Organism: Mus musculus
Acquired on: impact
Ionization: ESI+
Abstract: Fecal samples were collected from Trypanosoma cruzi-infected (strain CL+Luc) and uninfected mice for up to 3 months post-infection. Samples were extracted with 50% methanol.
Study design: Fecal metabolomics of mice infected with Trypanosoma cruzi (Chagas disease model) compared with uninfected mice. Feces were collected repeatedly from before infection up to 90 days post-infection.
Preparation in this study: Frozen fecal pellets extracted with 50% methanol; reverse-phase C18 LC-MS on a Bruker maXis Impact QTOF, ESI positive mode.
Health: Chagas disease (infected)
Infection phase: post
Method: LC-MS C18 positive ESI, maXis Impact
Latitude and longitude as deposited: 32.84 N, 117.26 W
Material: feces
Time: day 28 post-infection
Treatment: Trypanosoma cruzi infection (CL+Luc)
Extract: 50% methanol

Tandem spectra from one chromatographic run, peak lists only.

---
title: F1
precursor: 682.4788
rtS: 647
MZ: [402.2618, 431.2813, 433.2789, 438.2893, 447.2944, 460.3041, 489.3238, 621.4182, 665.4460, 679.4622]
abundance: [824, 893, 767, 742, 999, 920, 890, 799, 893, 992]

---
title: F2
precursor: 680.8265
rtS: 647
MZ: [117.0961, 389.2534, 402.2623, 431.2816, 433.2800, 438.2904, 447.2946, 460.3039, 505.3365, 563.3770]
abundance: [809, 758, 713, 810, 884, 715, 999, 828, 742, 706]

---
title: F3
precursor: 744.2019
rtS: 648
MZ: [117.0960, 175.1371, 439.2823, 447.2945, 468.3012, 563.3767, 621.4178, 679.4628, 737.5015, 739.4817]
abundance: [999, 619, 819, 877, 741, 627, 636, 701, 732, 662]

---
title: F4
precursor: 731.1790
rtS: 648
MZ: [117.0955, 175.1366, 389.2535, 417.2673, 446.2877, 447.2937, 467.3127, 475.3087, 505.3358, 621.4197]
abundance: [999, 643, 609, 753, 649, 689, 598, 661, 709, 699]

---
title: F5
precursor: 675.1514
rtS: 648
MZ: [117.0957, 175.1373, 389.2543, 409.2708, 433.2789, 447.2948, 460.3033, 491.3207, 505.3355, 563.3774]
abundance: [969, 686, 784, 601, 869, 999, 697, 698, 756, 643]

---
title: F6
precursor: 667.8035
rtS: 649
MZ: [380.2480, 389.2536, 409.2693, 438.2891, 447.2938, 467.3102, 496.3297, 505.3364, 563.3765, 621.4193]
abundance: [574, 821, 829, 880, 999, 867, 586, 859, 772, 872]

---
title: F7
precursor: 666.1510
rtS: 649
MZ: [380.2486, 389.2531, 409.2680, 438.2906, 447.2941, 467.3108, 496.3303, 505.3358, 563.3773, 621.4185]
abundance: [529, 699, 679, 845, 999, 705, 548, 797, 833, 847]

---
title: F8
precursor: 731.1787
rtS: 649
MZ: [117.0957, 175.1373, 417.2674, 447.2934, 475.3081, 504.3283, 505.3352, 563.3769, 621.4178, 679.4635]
abundance: [999, 778, 790, 861, 963, 791, 809, 883, 823, 799]

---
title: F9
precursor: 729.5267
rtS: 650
MZ: [117.0959, 417.2660, 446.2875, 447.2948, 475.3108, 504.3305, 505.3358, 563.3743, 621.4178, 679.4636]
abundance: [999, 695, 817, 856, 811, 834, 744, 704, 721, 800]

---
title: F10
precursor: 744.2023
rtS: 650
MZ: [117.0961, 175.1371, 381.2382, 410.2617, 439.2825, 447.2958, 563.3771, 621.4146, 679.4607, 737.5051]
abundance: [999, 739, 699, 683, 770, 702, 712, 647, 819, 658]

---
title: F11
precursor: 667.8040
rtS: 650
MZ: [380.2482, 389.2531, 409.2690, 438.2897, 447.2949, 467.3106, 496.3313, 505.3358, 563.3774, 621.4196]
abundance: [569, 783, 835, 774, 999, 835, 643, 798, 771, 965]

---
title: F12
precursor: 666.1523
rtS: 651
MZ: [380.2487, 389.2526, 409.2697, 438.2900, 447.2938, 467.3106, 496.3319, 505.3351, 563.3782, 621.4193]
abundance: [542, 875, 774, 733, 999, 699, 586, 885, 791, 894]

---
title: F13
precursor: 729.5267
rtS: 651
MZ: [117.0951, 175.1354, 438.2900, 446.2880, 447.2932, 475.3070, 504.3306, 505.3344, 563.3765, 679.4598]
abundance: [728, 802, 779, 761, 999, 896, 830, 801, 774, 851]

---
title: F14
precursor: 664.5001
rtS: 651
MZ: [380.2483, 389.2530, 409.2694, 438.2895, 447.2935, 467.3098, 496.3313, 505.3358, 563.3771, 621.4182]
abundance: [625, 790, 819, 869, 999, 735, 656, 817, 744, 895]

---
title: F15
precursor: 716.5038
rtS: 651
MZ: [117.0956, 409.2694, 424.2742, 438.2906, 447.2936, 467.3106, 482.3186, 496.3315, 667.7937, 679.4583]
abundance: [867, 850, 876, 831, 949, 754, 889, 782, 999, 882]

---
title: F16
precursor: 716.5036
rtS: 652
MZ: [117.0960, 419.2637, 424.2724, 438.2878, 447.2933, 453.2967, 482.3176, 563.3759, 667.7921, 679.4623]
abundance: [828, 715, 753, 728, 852, 913, 964, 764, 999, 720]

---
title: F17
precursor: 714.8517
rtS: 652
MZ: [117.0951, 424.2751, 447.2946, 453.2960, 467.3112, 482.3170, 505.3358, 621.4191, 667.4555, 667.7887]
abundance: [871, 745, 739, 760, 706, 742, 724, 705, 736, 999]

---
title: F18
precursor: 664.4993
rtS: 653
MZ: [380.2479, 389.2518, 409.2684, 438.2893, 447.2941, 467.3104, 496.3317, 505.3356, 563.3766, 621.4187]
abundance: [568, 813, 775, 819, 999, 833, 604, 788, 778, 862]

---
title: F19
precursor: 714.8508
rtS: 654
MZ: [117.0959, 409.2713, 424.2753, 438.2909, 447.2956, 482.3163, 621.4210, 667.7926, 679.4626, 709.4709]
abundance: [999, 752, 796, 807, 847, 752, 895, 834, 839, 924]

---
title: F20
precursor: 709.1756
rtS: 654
MZ: [117.0957, 175.1375, 409.2718, 419.2645, 447.2935, 453.2950, 505.3364, 511.3406, 667.4578, 667.7928]
abundance: [999, 878, 640, 651, 803, 664, 710, 648, 673, 641]

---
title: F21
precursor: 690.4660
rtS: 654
MZ: [667.4576, 667.7927, 668.1259, 668.4605, 668.7927, 671.1942, 686.8036, 687.1403, 687.4698, 687.8066]
abundance: [939, 999, 706, 298, 134, 43, 119, 215, 147, 74]

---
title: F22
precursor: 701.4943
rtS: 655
MZ: [117.0954, 175.1372, 438.2902, 447.2942, 467.3138, 505.3396, 621.4177, 679.4618, 682.1363, 682.4663]
abundance: [703, 745, 516, 526, 428, 504, 556, 544, 721, 999]

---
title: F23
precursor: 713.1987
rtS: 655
MZ: [117.0959, 409.2690, 419.2638, 424.2746, 438.2904, 447.2946, 453.2942, 482.3182, 621.4188, 679.4619]
abundance: [850, 805, 837, 999, 948, 960, 967, 958, 813, 911]

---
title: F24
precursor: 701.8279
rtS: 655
MZ: [117.0956, 431.2833, 438.2899, 447.2957, 460.3024, 489.3252, 505.3365, 549.3637, 679.4615, 682.4630]
abundance: [997, 758, 959, 973, 980, 999, 932, 758, 794, 783]

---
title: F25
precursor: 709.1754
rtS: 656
MZ: [117.0956, 175.1368, 395.2547, 424.2762, 438.2900, 447.2934, 453.2975, 482.3149, 505.3349, 667.4557]
abundance: [999, 536, 507, 489, 515, 687, 563, 554, 513, 570]

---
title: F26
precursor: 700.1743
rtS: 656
MZ: [117.0952, 389.2542, 402.2619, 409.2698, 447.2966, 460.3068, 563.3754, 679.4615, 697.1418, 697.4750]
abundance: [603, 617, 624, 652, 673, 640, 625, 604, 999, 745]

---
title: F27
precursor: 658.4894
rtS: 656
MZ: [117.0955, 380.2496, 389.2526, 409.2707, 438.2892, 447.2946, 467.3123, 496.3302, 505.3348, 621.4178]
abundance: [556, 583, 715, 793, 806, 999, 732, 512, 630, 546]

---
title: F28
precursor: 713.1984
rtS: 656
MZ: [395.2537, 419.2640, 424.2749, 438.2912, 447.2964, 453.2944, 467.3123, 482.3174, 505.3353, 511.3366]
abundance: [865, 814, 899, 999, 889, 921, 816, 946, 795, 891]

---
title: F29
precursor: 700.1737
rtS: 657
MZ: [117.0958, 175.1365, 389.2526, 402.2645, 431.2806, 438.2921, 447.2939, 467.3116, 491.3200, 621.4196]
abundance: [999, 777, 938, 871, 803, 782, 964, 791, 789, 778]

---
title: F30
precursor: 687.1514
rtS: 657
MZ: [117.0955, 438.2899, 447.2924, 563.3777, 621.4222, 667.4566, 667.7917, 668.1281, 668.4589, 679.4587]
abundance: [165, 212, 246, 179, 177, 999, 955, 476, 220, 190]

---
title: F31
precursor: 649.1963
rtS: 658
MZ: [108.0914, 115.0793, 117.0954, 133.0896, 175.1383, 389.2495, 447.2837, 505.3336, 511.3368, 647.4377]
abundance: [787, 889, 999, 726, 928, 897, 813, 721, 726, 777]

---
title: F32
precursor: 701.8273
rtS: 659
MZ: [117.0960, 431.2824, 433.2791, 447.2933, 460.3055, 467.3128, 489.3240, 563.3793, 621.4217, 679.4628]
abundance: [841, 970, 708, 887, 999, 812, 744, 767, 719, 804]

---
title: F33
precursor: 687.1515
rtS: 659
MZ: [389.2552, 409.2690, 438.2914, 447.2928, 467.3117, 505.3365, 621.4175, 667.4573, 667.7921, 679.4617]
abundance: [716, 760, 855, 793, 851, 635, 627, 862, 999, 777]

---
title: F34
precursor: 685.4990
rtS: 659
MZ: [389.2521, 409.2718, 447.2950, 467.3115, 505.3382, 679.4628, 682.1357, 682.4665, 682.8041, 683.1360]
abundance: [281, 270, 305, 258, 291, 279, 489, 999, 393, 271]

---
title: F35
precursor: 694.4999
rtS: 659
MZ: [117.0962, 175.1369, 409.2700, 431.2834, 438.2923, 447.2982, 460.3027, 489.3235, 491.3218, 505.3324]
abundance: [877, 672, 644, 897, 568, 999, 742, 674, 584, 659]

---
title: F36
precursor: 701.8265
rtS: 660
MZ: [117.0954, 402.2627, 409.2694, 431.2827, 433.2792, 438.2907, 447.2946, 460.3032, 505.3354, 679.4582]
abundance: [847, 869, 798, 872, 765, 912, 999, 893, 779, 879]

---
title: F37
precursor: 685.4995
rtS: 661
MZ: [117.0955, 389.2535, 438.2912, 447.2951, 467.3127, 505.3358, 563.3782, 621.4194, 679.4609, 682.4637]
abundance: [487, 532, 571, 821, 505, 597, 535, 653, 676, 999]

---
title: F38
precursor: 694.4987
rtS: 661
MZ: [117.0964, 402.2629, 409.2698, 431.2827, 433.2790, 438.2904, 447.2943, 460.3055, 467.3104, 505.3352]
abundance: [999, 614, 534, 793, 711, 616, 813, 601, 721, 544]

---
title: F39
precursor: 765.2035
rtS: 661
MZ: [99.0864, 117.0957, 439.2796, 447.2958, 467.3101, 468.3014, 497.3215, 526.3445, 555.3620, 739.4839]
abundance: [817, 814, 766, 787, 751, 999, 877, 750, 765, 774]

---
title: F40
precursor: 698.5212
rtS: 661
MZ: [402.2618, 409.2687, 431.2825, 433.2784, 438.2908, 447.2945, 467.3129, 489.3250, 679.4603, 696.7122]
abundance: [830, 758, 846, 750, 783, 941, 802, 750, 799, 999]

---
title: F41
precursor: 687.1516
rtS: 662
MZ: [389.2540, 409.2697, 438.2914, 447.2948, 467.3112, 496.3325, 505.3371, 563.3786, 621.4207, 679.4619]
abundance: [738, 820, 793, 999, 784, 594, 686, 620, 708, 836]

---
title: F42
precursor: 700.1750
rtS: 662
MZ: [117.0963, 431.2837, 433.2806, 438.2907, 447.2943, 460.3045, 467.3125, 489.3244, 621.4209, 679.4617]
abundance: [871, 885, 764, 805, 896, 999, 788, 839, 877, 848]

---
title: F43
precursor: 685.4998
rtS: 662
MZ: [389.2534, 409.2693, 438.2916, 447.2961, 467.3127, 496.3332, 505.3361, 563.3781, 621.4217, 679.4616]
abundance: [719, 684, 829, 999, 698, 616, 802, 738, 739, 889]

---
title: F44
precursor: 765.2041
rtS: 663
MZ: [117.0958, 380.2490, 409.2694, 439.2824, 447.2960, 467.3103, 468.3041, 525.3481, 679.4667, 737.4995]
abundance: [953, 750, 688, 999, 752, 617, 914, 663, 734, 652]

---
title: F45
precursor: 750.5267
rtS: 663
MZ: [99.0852, 117.0962, 389.2523, 417.2646, 447.2957, 475.3073, 505.3335, 621.4180, 701.4854, 701.8136]
abundance: [682, 999, 736, 620, 756, 685, 658, 688, 992, 926]

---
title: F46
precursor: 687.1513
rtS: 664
MZ: [389.2547, 409.2704, 438.2913, 447.2952, 467.3120, 496.3313, 505.3360, 563.3779, 621.4204, 679.4611]
abundance: [782, 903, 923, 964, 918, 711, 718, 730, 794, 999]

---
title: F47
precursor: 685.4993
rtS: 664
MZ: [389.2541, 409.2684, 438.2906, 447.2950, 467.3121, 496.3332, 505.3367, 563.3798, 621.4205, 679.4623]
abundance: [671, 792, 871, 948, 801, 620, 785, 789, 868, 999]

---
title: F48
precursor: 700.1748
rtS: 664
MZ: [409.2683, 431.2809, 433.2793, 438.2916, 447.2947, 460.3047, 505.3380, 679.4617, 696.7137, 696.9667]
abundance: [665, 683, 601, 645, 818, 650, 628, 698, 677, 999]

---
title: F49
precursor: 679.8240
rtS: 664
MZ: [117.0958, 380.2498, 389.2524, 409.2700, 438.2898, 447.2935, 467.3116, 496.3322, 505.3356, 563.3760]
abundance: [721, 630, 760, 916, 999, 981, 887, 770, 779, 572]

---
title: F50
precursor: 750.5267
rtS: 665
MZ: [117.0961, 388.2459, 417.2684, 447.2941, 475.3084, 504.3306, 505.3367, 701.4792, 701.8183, 737.5035]
abundance: [870, 769, 799, 971, 736, 831, 739, 832, 999, 706]

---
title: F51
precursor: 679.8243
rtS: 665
MZ: [117.0956, 389.2513, 409.2699, 438.2906, 447.2954, 467.3111, 505.3363, 525.3521, 563.3770, 621.4174]
abundance: [703, 758, 881, 972, 999, 783, 829, 579, 595, 670]

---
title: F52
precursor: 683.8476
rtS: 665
MZ: [389.2530, 409.2699, 438.2905, 447.2939, 467.3119, 496.3333, 505.3359, 563.3768, 621.4195, 679.4606]
abundance: [675, 766, 875, 999, 753, 668, 767, 702, 875, 975]

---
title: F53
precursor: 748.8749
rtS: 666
MZ: [117.0958, 175.1356, 417.2655, 438.2893, 446.2866, 447.2954, 475.3104, 504.3302, 563.3744, 621.4219]
abundance: [999, 694, 613, 593, 753, 780, 799, 757, 650, 640]

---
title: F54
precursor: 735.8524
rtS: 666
MZ: [117.0956, 389.2500, 424.2751, 453.2960, 467.3095, 496.3335, 686.8066, 687.1405, 687.4733, 709.4728]
abundance: [479, 500, 428, 442, 441, 441, 751, 842, 999, 425]

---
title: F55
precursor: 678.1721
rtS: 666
MZ: [117.0952, 380.2476, 389.2534, 409.2700, 438.2895, 447.2944, 467.3122, 496.3319, 505.3347, 525.3530]
abundance: [581, 725, 593, 999, 974, 937, 850, 692, 734, 518]

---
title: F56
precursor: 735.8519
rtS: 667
MZ: [117.0956, 424.2761, 438.2918, 447.2931, 467.3115, 496.3327, 679.4626, 686.8029, 687.1379, 687.4726]
abundance: [544, 563, 533, 545, 545, 584, 486, 766, 999, 659]

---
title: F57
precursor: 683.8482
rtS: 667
MZ: [389.2534, 409.2700, 438.2905, 447.2957, 467.3110, 496.3319, 505.3362, 563.3769, 621.4191, 679.4605]
abundance: [747, 810, 849, 969, 899, 664, 803, 730, 863, 999]

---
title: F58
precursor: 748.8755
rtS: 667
MZ: [117.0957, 175.1367, 389.2537, 409.2694, 417.2671, 438.2919, 447.2956, 504.3300, 505.3377, 737.4988]
abundance: [794, 787, 887, 811, 788, 877, 998, 999, 964, 979]

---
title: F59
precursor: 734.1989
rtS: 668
MZ: [175.1370, 424.2741, 438.2886, 453.2962, 467.3127, 482.3145, 511.3388, 686.8049, 687.1390, 687.4758]
abundance: [579, 675, 553, 677, 534, 605, 583, 969, 999, 695]

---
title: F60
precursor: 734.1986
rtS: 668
MZ: [117.0953, 175.1370, 424.2747, 447.2946, 453.2970, 482.3155, 505.3347, 679.4614, 686.8045, 687.1376]
abundance: [576, 592, 672, 597, 579, 646, 623, 586, 932, 999]

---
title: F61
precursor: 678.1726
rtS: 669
MZ: [380.2468, 389.2533, 409.2695, 438.2902, 447.2941, 467.3113, 496.3326, 674.7020, 674.9493, 675.2025]
abundance: [634, 736, 970, 993, 899, 899, 699, 986, 999, 709]

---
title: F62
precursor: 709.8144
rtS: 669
MZ: [686.8064, 687.1392, 687.4733, 687.8079, 688.1448, 706.1532, 706.4881, 706.8171, 707.1555, 707.7190]
abundance: [798, 999, 628, 360, 133, 118, 125, 89, 59, 75]

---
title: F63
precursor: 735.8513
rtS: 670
MZ: [395.2545, 424.2760, 438.2885, 447.2943, 453.2941, 482.3151, 511.3374, 621.4194, 679.4603, 687.1377]
abundance: [895, 890, 961, 914, 979, 958, 999, 875, 865, 999]

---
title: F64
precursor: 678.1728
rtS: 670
MZ: [389.2540, 409.2697, 438.2890, 447.2953, 467.3097, 496.3326, 505.3359, 674.7003, 674.9509, 675.2012]
abundance: [466, 593, 612, 588, 649, 441, 443, 999, 877, 606]

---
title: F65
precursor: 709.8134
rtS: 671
MZ: [686.8032, 687.1396, 687.4717, 687.8077, 688.1399, 706.1494, 706.4848, 706.8231, 707.1533, 707.7200]
abundance: [858, 999, 654, 355, 128, 253, 311, 211, 106, 88]

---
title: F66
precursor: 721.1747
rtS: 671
MZ: [117.0947, 389.2508, 431.2842, 438.2883, 447.2935, 467.3109, 489.3235, 496.3344, 701.4807, 701.8132]
abundance: [720, 643, 999, 734, 837, 695, 592, 587, 681, 633]

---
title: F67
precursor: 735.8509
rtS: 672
MZ: [395.2539, 424.2746, 438.2899, 447.2951, 453.2966, 467.3111, 482.3153, 496.3309, 511.3366, 540.3576]
abundance: [813, 753, 867, 887, 884, 771, 999, 791, 936, 749]

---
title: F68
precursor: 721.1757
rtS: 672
MZ: [117.0951, 402.2615, 409.2700, 431.2823, 438.2884, 447.2941, 460.3031, 467.3116, 505.3338, 547.3654]
abundance: [999, 930, 840, 948, 911, 952, 881, 931, 956, 804]

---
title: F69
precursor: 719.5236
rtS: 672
MZ: [117.0955, 409.2687, 431.2780, 438.2899, 460.3005, 467.3082, 489.3245, 496.3326, 505.3342, 679.4573]
abundance: [999, 802, 911, 842, 836, 846, 869, 813, 867, 979]

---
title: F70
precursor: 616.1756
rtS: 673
MZ: [409.2742, 425.2682, 431.2849, 438.2846, 454.2863, 467.3087, 496.3312, 496.8300, 525.8597, 547.3708]
abundance: [993, 787, 774, 830, 999, 993, 924, 974, 874, 812]

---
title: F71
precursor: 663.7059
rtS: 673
MZ: [115.0804, 117.0966, 157.1268, 417.2704, 504.3278, 512.3273, 592.3956, 593.3900, 599.3954, 628.4091]
abundance: [491, 999, 511, 466, 543, 531, 477, 520, 590, 518]

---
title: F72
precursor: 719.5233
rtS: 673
MZ: [117.0955, 389.2534, 402.2628, 431.2795, 433.2793, 447.2931, 460.3006, 489.3226, 518.3450, 621.4199]
abundance: [823, 901, 884, 788, 862, 999, 995, 830, 837, 885]

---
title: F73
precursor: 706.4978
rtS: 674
MZ: [409.2706, 438.2922, 447.2957, 467.3110, 496.3314, 686.8055, 687.1399, 687.4717, 687.8085, 703.2310]
abundance: [144, 145, 152, 158, 140, 789, 999, 510, 208, 140]

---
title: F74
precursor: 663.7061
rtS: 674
MZ: [133.0900, 177.1178, 391.2306, 432.2697, 446.2826, 449.2701, 497.3218, 511.3376, 540.3567, 653.4119]
abundance: [864, 616, 652, 625, 666, 594, 872, 605, 999, 650]

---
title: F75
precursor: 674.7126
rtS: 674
MZ: [108.0906, 117.0950, 157.1266, 175.1365, 389.2556, 447.2912, 496.3311, 505.3290, 563.3709, 621.4185]
abundance: [883, 942, 603, 873, 708, 999, 634, 692, 569, 758]

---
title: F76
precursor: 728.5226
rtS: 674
MZ: [99.0860, 117.0955, 175.1358, 419.2602, 453.2967, 505.3342, 706.1544, 706.4859, 706.8198, 707.1516]
abundance: [335, 371, 317, 308, 434, 287, 731, 999, 717, 307]

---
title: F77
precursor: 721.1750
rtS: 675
MZ: [117.0958, 402.2617, 409.2709, 431.2824, 438.2903, 460.3035, 467.3113, 489.3254, 518.3467, 679.4621]
abundance: [692, 771, 921, 999, 810, 822, 789, 813, 676, 681]

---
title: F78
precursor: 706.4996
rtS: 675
MZ: [409.2698, 438.2911, 447.2952, 467.3108, 496.3329, 505.3375, 621.4196, 686.8041, 687.1406, 687.4738]
abundance: [384, 428, 414, 335, 367, 358, 372, 999, 935, 489]

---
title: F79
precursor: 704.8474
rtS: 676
MZ: [409.2687, 438.2905, 447.2940, 467.3141, 679.4623, 686.8080, 687.1396, 701.4832, 701.8164, 702.1514]
abundance: [349, 359, 324, 368, 301, 393, 413, 620, 999, 544]

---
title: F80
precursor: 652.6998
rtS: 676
MZ: [388.2483, 410.2577, 417.2644, 439.2803, 446.2881, 475.3126, 497.3278, 533.3515, 649.1843, 649.4306]
abundance: [592, 449, 430, 552, 581, 432, 472, 449, 475, 999]

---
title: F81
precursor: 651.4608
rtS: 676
MZ: [403.2541, 446.2857, 453.2994, 482.3112, 497.3282, 504.3315, 519.3404, 648.4404, 649.1914, 649.4377]
abundance: [515, 481, 529, 398, 485, 491, 412, 596, 776, 999]

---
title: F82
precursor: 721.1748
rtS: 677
MZ: [402.2638, 431.2839, 438.2919, 447.2942, 460.3050, 467.3125, 489.3267, 621.4200, 679.4625, 721.1640]
abundance: [24, 32, 26, 25, 25, 23, 26, 22, 24, 999]

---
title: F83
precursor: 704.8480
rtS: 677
MZ: [389.2543, 409.2701, 438.2901, 447.2944, 467.3137, 496.3318, 505.3369, 621.4211, 679.4615, 701.8170]
abundance: [723, 798, 999, 939, 878, 675, 772, 775, 846, 924]

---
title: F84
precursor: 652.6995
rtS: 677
MZ: [381.2430, 388.2503, 417.2674, 446.2882, 454.2836, 467.3086, 475.3080, 562.3708, 649.1835, 649.4247]
abundance: [724, 999, 790, 733, 710, 727, 824, 967, 847, 790]

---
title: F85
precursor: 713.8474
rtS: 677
MZ: [117.0952, 402.2594, 431.2847, 438.2901, 447.2966, 489.3248, 710.9777, 711.2235, 711.4785, 711.7300]
abundance: [681, 686, 685, 588, 656, 569, 634, 999, 969, 614]

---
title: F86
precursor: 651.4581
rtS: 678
MZ: [117.0976, 133.0922, 175.1373, 468.3022, 475.3077, 533.3481, 563.3721, 648.4404, 648.9369, 649.4382]
abundance: [644, 731, 648, 779, 692, 661, 762, 851, 873, 999]

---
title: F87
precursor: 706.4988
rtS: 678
MZ: [380.2481, 389.2537, 409.2696, 438.2903, 447.2954, 467.3111, 496.3310, 563.3784, 621.4196, 679.4603]
abundance: [639, 699, 805, 868, 843, 999, 717, 651, 611, 702]

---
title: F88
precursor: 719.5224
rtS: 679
MZ: [117.0948, 402.2621, 431.2809, 438.2880, 460.3018, 467.3103, 489.3229, 505.3369, 518.3441, 665.4455]
abundance: [812, 818, 999, 948, 856, 791, 968, 794, 802, 750]

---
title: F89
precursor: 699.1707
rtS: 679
MZ: [117.0952, 175.1384, 380.2479, 389.2518, 409.2703, 438.2895, 447.2924, 467.3117, 496.3318, 505.3365]
abundance: [750, 556, 625, 565, 760, 999, 972, 852, 804, 632]

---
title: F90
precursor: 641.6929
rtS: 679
MZ: [117.0949, 388.2429, 439.2755, 482.3142, 482.8156, 497.3178, 504.3292, 540.3508, 562.3716, 638.4287]
abundance: [667, 714, 612, 999, 562, 562, 903, 603, 597, 717]

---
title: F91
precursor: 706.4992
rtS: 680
MZ: [380.2491, 389.2538, 409.2696, 438.2901, 447.2933, 467.3114, 496.3312, 505.3350, 621.4194, 679.4604]
abundance: [600, 671, 863, 999, 829, 844, 672, 601, 685, 859]

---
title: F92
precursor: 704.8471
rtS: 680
MZ: [389.2533, 409.2698, 438.2899, 447.2940, 467.3111, 496.3333, 505.3369, 563.3766, 621.4190, 679.4596]
abundance: [587, 759, 999, 946, 819, 828, 817, 698, 740, 901]

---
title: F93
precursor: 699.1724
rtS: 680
MZ: [117.0955, 380.2469, 389.2538, 409.2686, 438.2893, 447.2940, 467.3093, 496.3313, 505.3351, 679.4597]
abundance: [642, 598, 808, 952, 999, 867, 819, 602, 693, 641]

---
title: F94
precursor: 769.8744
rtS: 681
MZ: [117.0955, 409.2675, 446.2860, 467.3132, 475.3090, 706.4858, 720.8268, 721.1659, 721.4952, 737.5006]
abundance: [440, 581, 479, 491, 605, 443, 999, 822, 558, 533]

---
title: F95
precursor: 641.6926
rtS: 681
MZ: [117.0958, 417.2646, 475.3034, 482.3167, 490.3143, 511.3400, 518.3438, 533.3475, 569.3764, 576.3761]
abundance: [558, 999, 580, 730, 682, 544, 541, 682, 982, 552]

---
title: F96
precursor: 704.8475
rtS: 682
MZ: [389.2516, 409.2682, 438.2902, 447.2937, 467.3098, 496.3326, 505.3360, 563.3761, 621.4183, 679.4608]
abundance: [716, 804, 885, 902, 999, 792, 760, 730, 759, 878]

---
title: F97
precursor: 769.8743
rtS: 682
MZ: [389.2498, 438.2887, 446.2898, 475.3068, 504.3316, 505.3342, 706.1491, 706.4911, 720.8248, 721.1622]
abundance: [451, 413, 442, 575, 494, 393, 564, 433, 866, 999]

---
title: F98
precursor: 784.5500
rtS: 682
MZ: [410.2594, 438.2934, 439.2808, 467.3096, 468.2994, 497.3213, 555.3610, 621.4167, 706.1532, 706.4863]
abundance: [527, 648, 549, 502, 592, 736, 514, 502, 793, 999]

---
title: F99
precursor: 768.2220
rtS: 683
MZ: [117.0958, 388.2466, 417.2672, 438.2876, 446.2872, 447.2922, 475.3068, 562.3748, 720.8232, 721.4973]
abundance: [881, 645, 644, 641, 999, 610, 772, 673, 716, 597]

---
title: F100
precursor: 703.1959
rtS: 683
MZ: [389.2536, 409.2691, 438.2897, 447.2942, 467.3112, 496.3320, 505.3368, 621.4198, 679.4614, 700.2174]
abundance: [670, 904, 999, 786, 997, 700, 715, 737, 796, 682]
